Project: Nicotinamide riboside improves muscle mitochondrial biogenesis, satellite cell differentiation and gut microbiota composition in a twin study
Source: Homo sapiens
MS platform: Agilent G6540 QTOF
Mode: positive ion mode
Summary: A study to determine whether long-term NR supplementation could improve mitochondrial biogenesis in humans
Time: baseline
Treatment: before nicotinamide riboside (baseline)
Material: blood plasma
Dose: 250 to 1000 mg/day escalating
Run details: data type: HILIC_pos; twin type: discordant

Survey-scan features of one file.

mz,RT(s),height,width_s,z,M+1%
65.019,316,4.1e2,18,-,-
685.434,317,9.2e2,23,-,-
90.934,317,5.3e2,5,-,-
140.069,318,1.8e3,22,-,-
222.112,318,9.7e2,15,-,-
173.079,318,6.4e2,10,-,-
212.144,318,7.1e2,6,-,-
378.321,318,5.8e2,5,-,-
160.097,318,5.6e2,4,-,-
375.098,318,5.0e2,7,-,-
359.124,319,1.8e3,21,1,28
453.397,319,6.0e2,29,-,-
157.133,319,5.6e2,35,-,-
168.120,319,4.5e2,4,-,-
156.112,319,4.3e2,15,-,-
363.313,319,3.9e2,5,-,-
123.044,320,2.3e3,3,-,-
119.049,320,1.2e3,3,-,-
446.131,320,6.4e2,3,-,-
376.314,320,4.8e2,8,-,-
572.233,320,4.0e2,5,-,-
362.020,320,3.8e2,2,-,-
501.198,320,1.9e3,18,1,32
416.145,320,1.3e3,9,1,39
599.232,320,1.1e3,6,1,34
528.195,320,6.0e2,6,-,-
432.121,320,5.4e2,9,-,-
658.512,320,4.4e2,4,-,-
146.094,320,4.4e2,4,-,-
114.065,320,4.0e2,6,-,-
386.124,321,1.0e3,19,-,-
376.302,321,6.9e2,7,-,-
334.136,321,6.5e2,18,-,-
415.056,321,5.3e2,3,-,-
263.072,321,3.8e2,6,-,-
452.393,321,1.4e3,45,-,-
406.329,321,9.7e2,24,-,-
244.079,321,6.7e2,6,-,-
199.101,322,6.2e2,7,-,-
117.075,322,5.2e2,3,-,-
388.355,322,4.5e2,5,-,-
587.546,322,4.5e2,10,-,-
138.906,322,3.9e2,12,-,-
288.088,323,6.5e2,12,-,-
457.160,323,6.1e2,9,-,-
559.514,323,5.2e2,21,-,-
155.081,323,7.3e2,9,-,-
686.437,324,6.3e2,13,-,-
148.099,324,5.1e2,4,-,-
160.096,324,4.1e2,4,-,-
145.050,324,7.2e2,10,-,-
412.086,324,6.0e2,12,-,-
141.067,324,5.7e2,5,-,-
196.127,324,5.6e2,23,-,-
158.092,324,5.2e2,6,-,-
435.319,324,4.9e2,7,-,-
527.438,324,4.4e2,4,-,-
220.031,325,1.9e3,11,-,-
284.292,325,6.5e2,8,-,-
615.484,325,4.6e2,12,-,-
163.060,326,6.9e2,9,-,-
569.380,326,5.2e2,8,-,-
206.060,326,4.6e2,10,-,-
289.070,326,4.4e2,4,-,-
256.175,326,4.3e2,9,-,-
368.148,326,3.9e2,6,-,-
413.265,326,1.5e3,22,-,-
199.127,326,8.3e2,4,-,-
114.055,326,7.9e2,7,-,-
250.179,326,7.6e2,8,-,-
224.095,326,6.1e2,18,-,-
57.033,326,4.6e2,7,-,-
316.318,326,4.2e2,19,-,-
546.488,326,3.9e2,10,-,-
330.098,327,7.2e2,7,-,-
145.075,327,6.1e2,9,-,-
450.322,327,5.7e2,11,-,-
105.074,327,5.2e2,4,-,-
229.152,327,4.4e2,5,-,-
265.189,327,4.0e2,7,-,-
135.044,327,3.9e2,9,-,-
209.137,327,3.8e2,7,-,-
188.104,327,1.7e3,4,-,-
367.143,327,1.2e3,11,-,-
472.171,327,6.1e2,10,-,-
322.284,327,5.1e2,9,-,-
171.149,327,4.0e2,8,-,-
56.049,328,1.1e3,11,-,-
225.131,328,9.1e2,16,-,-
376.298,328,6.7e2,8,-,-
226.155,328,5.3e2,4,-,-
358.306,328,4.4e2,17,-,-
167.013,328,4.0e2,5,-,-
300.204,328,3.8e2,9,-,-
199.131,329,7.1e2,4,-,-
251.155,329,4.0e2,5,-,-
243.291,329,3.9e2,5,-,-
391.102,329,1.6e3,10,1,31
195.074,329,6.3e2,4,-,-
263.075,329,4.6e2,4,-,-
230.062,329,4.1e2,4,-,-
145.098,330,7.1e2,7,-,-
450.317,330,5.7e2,7,-,-
362.331,330,4.5e2,6,-,-
109.076,331,5.5e2,16,-,-
408.315,331,4.2e2,4,-,-
221.026,331,1.8e3,15,1,20
361.327,332,2.3e3,16,-,-
413.083,332,1.7e3,15,1,22
265.025,332,8.6e2,7,-,-
158.963,332,6.6e2,7,-,-
244.081,332,6.0e2,7,-,-
407.074,332,5.5e2,4,-,-
202.071,332,4.8e2,6,-,-
474.187,332,4.4e2,9,-,-
266.223,332,4.1e2,15,-,-
169.134,332,4.1e2,4,-,-
82.944,332,7.3e2,24,-,-
173.078,332,5.9e2,6,-,-
394.165,332,5.4e2,18,-,-
161.091,332,5.3e2,5,-,-
513.410,332,4.0e2,5,-,-
79.990,333,6.7e2,20,-,-
212.175,333,6.3e2,24,-,-
541.451,333,4.2e2,21,-,-
266.172,334,1.0e3,20,-,-
272.233,335,5.5e2,7,-,-
384.344,335,4.5e2,7,-,-
316.982,335,1.7e3,3,-,-
420.016,335,1.6e3,2,-,-
148.004,335,1.5e3,3,-,-
295.000,335,1.3e3,3,-,-
239.149,335,9.3e2,23,-,-
150.112,335,6.7e2,8,-,-
435.321,335,6.2e2,20,-,-
322.286,335,5.7e2,3,-,-
333.298,335,4.8e2,15,-,-
363.313,335,4.5e2,5,-,-
572.233,335,4.4e2,7,-,-
278.125,336,1.2e3,3,-,-
213.196,336,6.3e2,11,-,-
244.191,336,5.1e2,6,-,-
316.320,336,4.7e2,12,-,-
502.203,336,4.6e2,5,-,-
382.379,337,1.2e3,6,-,-
540.447,337,8.7e2,27,-,-
209.139,337,6.6e2,4,-,-
383.391,337,6.5e2,5,-,-
453.401,337,5.3e2,4,-,-
679.515,337,4.1e2,16,-,-
237.169,338,8.4e2,23,-,-
134.966,338,4.6e2,6,-,-
158.964,339,1.5e3,6,-,-
216.923,339,1.1e3,3,-,-
230.096,339,6.5e2,4,-,-
309.228,339,6.3e2,21,-,-
90.976,340,1.6e3,4,-,-
199.129,340,1.5e3,5,-,-
173.080,340,1.2e3,4,-,-
360.324,340,1.0e3,3,-,-
219.027,340,6.4e2,2,-,-
90.935,340,4.3e2,15,-,-
294.939,340,1.5e3,3,-,-
144.063,340,1.3e3,3,-,-
362.927,340,1.2e3,2,-,-
250.177,340,1.2e3,3,-,-
377.325,340,6.9e2,12,-,-
208.134,340,5.8e2,35,-,-
235.129,340,5.5e2,7,-,-
160.097,340,4.9e2,7,-,-
125.031,340,4.8e2,4,-,-
352.896,340,4.5e2,3,-,-
251.185,341,8.3e2,23,-,-
570.457,342,1.4e3,98,-,-
90.055,342,1.3e3,2,-,-
339.038,342,6.0e2,13,-,-
501.197,342,5.7e2,3,-,-
785.531,342,5.7e2,5,-,-
136.111,342,5.2e2,7,-,-
557.443,342,5.0e2,13,-,-
114.054,342,4.8e2,12,-,-
133.982,342,4.8e2,3,-,-
146.081,342,1.1e3,5,-,-
80.947,342,7.2e2,2,-,-
317.054,342,5.1e2,7,-,-
145.076,342,4.6e2,14,-,-
469.389,342,4.4e2,8,-,-
140.080,342,3.9e2,6,-,-
144.100,342,3.8e2,3,-,-
150.111,343,4.9e2,12,-,-
165.113,343,4.4e2,5,-,-
198.127,343,2.3e3,7,-,-
784.527,343,9.2e2,9,-,-
57.033,343,4.2e2,5,-,-
923.010,343,4.1e2,34,-,-
243.288,344,6.2e2,24,-,-
363.306,344,5.3e2,4,-,-
156.113,344,4.7e2,12,-,-
209.136,344,4.4e2,4,-,-
615.484,344,4.3e2,7,-,-
